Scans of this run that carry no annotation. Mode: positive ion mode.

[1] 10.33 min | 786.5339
strong (>30%): 124.090
medium (5-30%): 125.084 195.004 495.263 551.328 552.324 607.391 608.392 663.450
weak (<5%): 123.093 237.112 293.142 440.214 496.272 553.341 563.456 664.459

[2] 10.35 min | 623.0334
strong (>30%): 455.987 477.989 540.003 623.034
medium (5-30%): 191.959 209.074 287.941 309.949 331.952 333.945 351.956 353.959 393.969 411.973 413.975 415.959 416.974 475.993 541.009 558.009 559.024 563.424

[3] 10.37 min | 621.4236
strong (>30%): 413.979 477.983 540.006
medium (5-30%): 269.938 323.141 331.939 331.965 350.947 351.958 375.956 393.972 394.973 415.971 455.992 475.991 478.976 541.005 558.002 563.467 572.395 572.432 619.409

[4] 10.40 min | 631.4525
strong (>30%): 563.463 564.469
medium (5-30%): 565.481 629.469
weak (<5%): 132.107 166.987 194.014 223.106 225.037 249.147 265.025 315.097 327.171 335.254 349.202 357.083 363.168 540.010 543.147 559.428 621.991 629.556

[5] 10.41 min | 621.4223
strong (>30%): 477.992 540.005 618.507
medium (5-30%): 125.991 168.002 267.940 289.937 290.004 373.964 393.964 411.983 413.974 415.945 455.983 475.981 540.998 558.019 563.464 617.511 618.382 619.428 619.515

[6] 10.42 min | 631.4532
strong (>30%): 563.461 564.464
medium (5-30%): 97.101 99.048 123.086 197.073 207.090 285.186 285.237 313.275 519.397 531.367 560.511 565.467 629.480 631.459
weak (<5%): 101.050 201.006 209.063 629.388 629.522 629.611

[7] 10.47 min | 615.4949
strong (>30%): 613.478 615.492
medium (5-30%): 559.514
weak (<5%): 181.085 361.198 363.207 455.379 560.514 571.426

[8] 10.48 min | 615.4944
strong (>30%): 613.477 615.493
medium (5-30%): 363.213 455.390 559.517
weak (<5%): 181.080 456.387 560.512 587.451 613.357

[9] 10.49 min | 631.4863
strong (>30%): 563.461 631.491
medium (5-30%): 472.383 473.396 474.397 539.444 557.455 564.470 613.476 629.466
weak (<5%): 181.086 197.080 313.269 388.323 415.319 558.460 560.525 563.368 565.483 585.487 586.483 614.492

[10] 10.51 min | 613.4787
strong (>30%): 455.380 613.480
medium (5-30%): 181.085 245.116 456.385
weak (<5%): 137.133 141.077 171.044 209.073 219.102 266.102 277.180 309.161 329.150 363.201 364.225 473.353 515.460 519.461 541.386 556.392 611.550

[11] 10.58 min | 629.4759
strong (>30%): 539.444 629.478
medium (5-30%): 198.081 223.058 225.044 237.111 242.938 328.318 366.142 473.385 531.414 540.447 557.477 559.512 560.534 563.451 564.486 585.488 586.481 626.558
weak (<5%): 292.980 586.412

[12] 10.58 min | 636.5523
strong (>30%): 165.093
medium (5-30%): 149.093 165.125 166.096 193.083 201.161 211.100 212.106 229.157 237.110 247.170 257.155 275.171 517.456
weak (<5%): 122.111 167.109 209.077 215.137 267.198 276.172 518.438 578.496

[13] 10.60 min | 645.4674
strong (>30%): 577.478 578.481
medium (5-30%): 105.978 106.970 115.965 181.079 191.109 223.097 225.095 231.052 271.115 284.120 323.149 331.185 399.153 404.950 528.450 577.399 579.478 642.592 643.438 645.468

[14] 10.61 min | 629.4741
strong (>30%): 629.478
medium (5-30%): 123.039 158.968 201.014 211.092 223.068 224.060 252.104 253.110 259.125 267.088 296.987 310.307 361.028 388.331 473.372 539.445 540.433 559.519 564.464 586.490 627.525

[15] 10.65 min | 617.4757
strong (>30%): 617.477
medium (5-30%): 559.525 614.483 615.503
weak (<5%): 103.009 107.957 177.082 181.084 187.152 195.044 219.173 235.106 248.989 263.132 272.137 273.126 327.285 365.161 365.190 455.992 456.377 615.599

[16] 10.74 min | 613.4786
strong (>30%): 613.478
weak (<5%): 159.002 165.088 169.050 239.104 246.118 265.105 279.193 309.130 309.328 313.286 332.150 335.150 361.190 365.188 402.005 409.179 457.358 527.378 585.394 585.444 611.412

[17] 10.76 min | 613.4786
strong (>30%): 613.480
weak (<5%): 181.084 361.194 567.442 585.445 611.524

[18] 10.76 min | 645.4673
strong (>30%): 577.481 578.481
medium (5-30%): 299.251 527.365 579.486 629.484
weak (<5%): 268.122 300.261 318.985 528.369 573.411 575.416 577.355 630.475

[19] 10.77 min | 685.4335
strong (>30%): 685.436
medium (5-30%): 136.089 147.085 198.978 237.110
weak (<5%): 127.078 178.069 205.102 211.096 235.153 239.033 265.170 313.124 316.026 316.187 413.242 433.218 499.379 559.516 578.484 616.494

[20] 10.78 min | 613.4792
strong (>30%): 613.480
weak (<5%): 121.102 189.009 209.078 233.154 237.115 240.101 241.010 249.190 261.147 265.100 283.118 313.089 361.196 362.198 363.209 381.107 527.361 527.398 541.466 542.405 585.438

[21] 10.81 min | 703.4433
strong (>30%): 195.004
medium (5-30%): 181.082 223.065 226.952 277.111 325.164 509.457 510.466 577.481 578.484
weak (<5%): 95.090 121.066 158.956 194.973 196.001 201.041 225.036 345.943 347.027 489.339 533.446 577.345

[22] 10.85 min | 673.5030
strong (>30%): 627.457 673.494
medium (5-30%): 139.068 154.961 159.035 164.007 165.113 196.983 215.109 223.139 264.121 401.206 407.052 411.275 551.506 583.464 627.224 628.389 628.460 629.470 631.490 671.489

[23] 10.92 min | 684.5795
strong (>30%): 183.063 453.358
medium (5-30%): 97.110 109.038 110.034 135.975 140.071 155.036 161.018 184.073 198.973 211.131 216.922 232.124 236.088 260.100 268.059 309.121 381.192 454.366 614.461 681.585

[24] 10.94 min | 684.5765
strong (>30%): 109.024 120.972 123.046 124.084 132.991 137.026 183.062 192.943 193.056 223.096 225.022 226.948 237.112 242.939 251.123 253.151 307.157 309.125 337.057 393.247 437.192 615.491

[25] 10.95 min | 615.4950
strong (>30%): 615.496
medium (5-30%): 457.368 613.483
weak (<5%): 123.045 175.028 177.130 179.072 181.085 195.100 196.983 204.987 235.131 247.060 266.106 268.983 279.163 295.183 363.222 364.215 443.228 458.358 613.554

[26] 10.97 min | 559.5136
strong (>30%): 559.516
medium (5-30%): 132.990 163.061 289.106
weak (<5%): 109.078 123.042 181.084 193.118 293.137 321.166 323.122 365.176 389.980 405.287 433.153 557.464

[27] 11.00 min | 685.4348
strong (>30%): 615.495 616.495 685.437
medium (5-30%): 223.090 251.120 617.497 683.557
weak (<5%): 123.073 151.111 165.168 192.075 205.081 207.052 221.133 247.167 255.116 335.220 451.264 462.408 492.394

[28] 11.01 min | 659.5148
strong (>30%): 591.492 592.497 659.517
medium (5-30%): 517.379 545.416 546.409 593.515
weak (<5%): 223.088 299.224 299.253 443.301 529.394 591.378 631.468

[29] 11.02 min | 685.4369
strong (>30%): 615.492 685.435
medium (5-30%): 123.082 181.126 193.079 211.056 221.116 228.203 238.003 251.128 289.980 305.214 321.196 332.859 349.222 391.056 403.114 497.278 519.255 616.494 617.492 683.368

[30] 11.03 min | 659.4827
strong (>30%): 591.494 592.497
medium (5-30%): 165.092 299.259 545.426 591.392 593.504
weak (<5%): 95.041 125.076 210.079 211.094 220.102 327.283 361.241 546.418 557.430 656.610

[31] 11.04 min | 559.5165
strong (>30%): 559.518
medium (5-30%): 97.067 118.004 180.109 197.082 198.051 204.060 209.075 226.947 235.173 237.106 267.117 297.086 311.141 323.164 325.121 339.153 365.151 383.183 409.216 451.274 556.528

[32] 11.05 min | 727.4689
strong (>30%): 195.002 198.973 591.498 685.430 686.437
medium (5-30%): 123.043 125.025 147.001 203.106 216.986 240.986 267.123 537.486 592.455 592.504 593.486 648.990 685.366 687.453 722.992 725.420 725.465

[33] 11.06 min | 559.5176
strong (>30%): 559.517
medium (5-30%): 115.078 146.999 175.035 181.074 197.077 207.039 226.945 247.101 263.122 275.161 279.118 281.129 321.151 330.847 537.124

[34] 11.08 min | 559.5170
strong (>30%): 559.519
medium (5-30%): 135.089 158.963 163.000 165.100 174.052 179.111 199.027 211.102 213.124 217.934 232.963 255.167 256.261 272.134 319.180 331.157 399.021 498.914 501.151 514.162 556.450

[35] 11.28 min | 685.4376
strong (>30%): 685.434
medium (5-30%): 615.500 616.499
weak (<5%): 120.965 135.004 137.062 147.005 148.985 149.056 197.084 202.030 227.029 239.125 293.058 301.111 337.109 344.191 371.211 565.493 591.504 615.415 615.556

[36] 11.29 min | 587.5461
strong (>30%): 284.296 587.550
medium (5-30%): 129.005 133.086 147.006 158.968 164.029 164.926 166.059 177.050 244.114 279.116 283.143 285.296 286.928 306.136 311.296 315.110 385.993 479.256 519.258 585.572

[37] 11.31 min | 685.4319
strong (>30%): 685.435
medium (5-30%): 182.088 226.952 329.167 363.176 615.492 616.493
weak (<5%): 121.065 135.006 181.080 193.031 195.092 197.075 198.083 205.117 207.099 216.918 223.123 236.097 257.068 309.133 315.211

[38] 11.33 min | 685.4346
strong (>30%): 685.435
medium (5-30%): 137.059 193.076 193.981 197.080 198.983 226.952 229.045 243.950 293.130 293.213 339.211 339.919 615.508 683.568
weak (<5%): 151.062 309.166 318.245 329.171 551.318 616.492 683.341

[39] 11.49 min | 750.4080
strong (>30%): 709.380 710.383 711.381
medium (5-30%): 198.974 712.384
weak (<5%): 693.346 711.304 713.377

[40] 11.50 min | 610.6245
strong (>30%): 281.293 282.277 299.299 310.310 327.332
medium (5-30%): 175.037 282.236 283.291 300.301 307.150 309.326 311.313 312.312 328.341 565.569 566.566
weak (<5%): 133.089 209.086 284.278 313.172 547.521 566.606

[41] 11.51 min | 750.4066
strong (>30%): 709.380 710.384 711.381
medium (5-30%): 712.382

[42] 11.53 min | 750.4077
strong (>30%): 709.381 710.385 711.381
medium (5-30%): 712.384

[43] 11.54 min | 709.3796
strong (>30%): 709.385
medium (5-30%): 106.000 142.948 158.963 172.988 277.177 369.101 439.202 475.245 495.268 496.272 547.315 551.330 552.324 587.531 589.448 607.397 608.380 663.453 693.362 707.380
weak (<5%): 696.344

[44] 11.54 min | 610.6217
strong (>30%): 282.279 310.308
medium (5-30%): 281.266 281.297 283.280 299.306 309.326 311.312 327.335 328.337 565.567
weak (<5%): 158.963 329.140

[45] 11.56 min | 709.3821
strong (>30%): 709.381
medium (5-30%): 197.076 495.260 551.334 552.339 607.401 608.390 663.443 693.366
weak (<5%): 181.085 229.036 273.082 295.093 376.218 391.157 439.209 496.263 517.453 653.318 694.354 695.334 707.164

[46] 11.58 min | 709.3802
strong (>30%): 709.383
medium (5-30%): 123.043 137.063 421.328 439.198 495.263 496.268 551.328 552.334 607.392 608.403 664.461 693.362
weak (<5%): 179.071 333.061 361.231 387.202 465.149 495.233 609.397 663.487 694.347

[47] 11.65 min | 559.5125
strong (>30%): 559.516
medium (5-30%): 176.066 195.064 205.045 212.993 215.115 233.093 239.080 245.076 249.145 283.258 293.185 297.088 300.297 315.124 347.179 355.157 364.098 373.272 417.130 447.020 493.196

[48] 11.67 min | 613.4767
strong (>30%): 613.476
medium (5-30%): 282.277 310.309
weak (<5%): 123.043 151.042 171.103 181.084 191.012 216.097 221.028 256.123 281.287 283.279 297.124 299.301 300.299 311.309 315.088 330.256 361.201 478.155 611.541

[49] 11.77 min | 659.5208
strong (>30%): 573.411 659.524
medium (5-30%): 162.053 172.032 198.997 218.911 277.139 304.118 389.221 430.900 527.368 574.414 575.404 631.485 632.495 657.506
weak (<5%): 167.032 305.031 337.020 359.323 483.383 558.459

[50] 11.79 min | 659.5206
strong (>30%): 573.407 659.520
medium (5-30%): 574.413 629.484 631.488
weak (<5%): 132.006 165.084 170.036 184.977 189.049 275.128 434.271 443.378 484.369 491.314 495.265 527.378 555.392 613.431 631.392 632.494 641.503

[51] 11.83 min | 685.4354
strong (>30%): 685.440
medium (5-30%): 121.100 169.044 177.090 182.125 209.089 231.064 294.145 323.141 433.407 434.402 509.438 518.466
weak (<5%): 179.075 181.125 205.045 225.045 237.045 243.060 297.107 298.915 392.240

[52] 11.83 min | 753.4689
strong (>30%): 198.976 709.382 710.382 711.377 753.461
medium (5-30%): 195.106 197.036 198.940 199.977 216.988 226.950 245.077 293.131 313.266 331.195 367.177 428.181 475.237 511.255 686.453 712.378 713.363

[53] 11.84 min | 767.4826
strong (>30%): 198.975 767.479
medium (5-30%): 143.054 187.011 196.018 199.977 216.981 226.946 236.931 283.261 284.958 307.108 311.094 315.231 344.922 367.163 380.099 393.185 437.201 511.243 551.499 765.490

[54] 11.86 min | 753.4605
strong (>30%): 198.974 709.376 710.387 711.373 753.462
medium (5-30%): 123.044 135.977 186.899 199.978 216.989 261.115 288.190 301.210 355.148 475.236 618.497 686.435 705.294 709.258 709.329 712.379 750.490

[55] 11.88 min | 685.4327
strong (>30%): 685.434
medium (5-30%): 163.079 198.992 267.155
weak (<5%): 95.090 175.032 176.069 195.121 204.093 208.903 212.987 221.015 227.024 239.223 283.089 285.125 292.124 321.166 330.160 384.160 426.225 617.338

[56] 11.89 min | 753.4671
strong (>30%): 198.973 709.378 753.460
medium (5-30%): 177.007 199.977 287.184 291.114 311.156 359.219 391.125 423.181 475.236 476.257 490.262 497.214 511.241 537.474 599.467 679.434 710.385 711.385 712.382

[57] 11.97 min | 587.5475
strong (>30%): 284.293 587.542
medium (5-30%): 110.067 209.079 211.139 285.299 291.092 369.147
weak (<5%): 131.013 137.060 149.044 172.040 178.022 239.092 257.050 280.987 312.294 441.199 472.300 487.312 501.367 585.402

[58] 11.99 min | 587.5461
strong (>30%): 284.296 587.549
medium (5-30%): 103.018 132.991 179.066 233.143 246.964 284.258 383.166
weak (<5%): 151.074 158.970 162.072 163.074 175.040 299.123 325.176 341.165 385.126 399.221 471.339 521.252 585.451

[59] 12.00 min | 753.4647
strong (>30%): 198.973 753.476
medium (5-30%): 123.044 199.982 208.033 216.982 226.950 293.127 343.211 423.189 475.236 537.484 619.524 620.526 709.373 710.385 711.371 712.375
weak (<5%): 222.093 265.129 476.266 503.331

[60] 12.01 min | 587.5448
strong (>30%): 284.295 587.542
medium (5-30%): 104.014 110.076 197.075 215.133 223.085 225.078 235.129 237.079 238.002 269.132 281.069 284.251 285.294 286.148 309.143 311.259 323.151 348.986 421.201 477.158

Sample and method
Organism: Bacillus subtilis
Mass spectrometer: maXis
Strain: EA-CB0015
Genotype: morphotype S
Project: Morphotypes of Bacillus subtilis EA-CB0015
